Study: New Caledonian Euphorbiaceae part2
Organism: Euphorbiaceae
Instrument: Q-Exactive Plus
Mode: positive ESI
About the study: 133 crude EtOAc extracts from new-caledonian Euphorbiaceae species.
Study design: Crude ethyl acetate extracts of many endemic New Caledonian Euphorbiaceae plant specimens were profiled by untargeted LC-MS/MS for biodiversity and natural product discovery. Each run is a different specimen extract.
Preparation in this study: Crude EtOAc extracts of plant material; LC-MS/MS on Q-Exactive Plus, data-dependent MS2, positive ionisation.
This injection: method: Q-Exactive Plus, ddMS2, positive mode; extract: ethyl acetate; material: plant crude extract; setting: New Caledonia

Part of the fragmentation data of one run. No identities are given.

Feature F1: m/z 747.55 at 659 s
165.091, Intensität 100
164.084, Intensität 15
166.094, Intensität 12
428.364, Intensität 10
203.107, Intensität 9
205.122, Intensität 8
227.107, Intensität 7
225.127, Intensität 6
185.096, Intensität 5
686.525, Intensität 5
228.110, Intensität 4
213.128, Intensität 4
429.368, Intensität 4
191.107, Intensität 4

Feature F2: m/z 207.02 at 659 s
115.964, Intensität 100
133.975, Intensität 18
137.082, Intensität 17
95.061, Intensität 4
161.082, Intensität 3
116.972, Intensität 3
165.114, Intensität 3
179.093, Intensität 3

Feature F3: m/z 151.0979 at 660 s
151.098, Intensität 100
111.079, Intensität 84
110.072, Intensität 48
124.087, Intensität 16
109.077, Intensität 14
134.071, Intensität 10
68.050, Intensität 10
69.045, Intensität 9
83.061, Intensität 8
67.030, Intensität 8
84.056, Intensität 8
63.902, Intensität 5
68.033, Intensität 4
82.066, Intensität 4

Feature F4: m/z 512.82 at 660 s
63.886, Intensität 100
89.060, Intensität 21
336.802, Intensität 14
71.993, Intensität 11
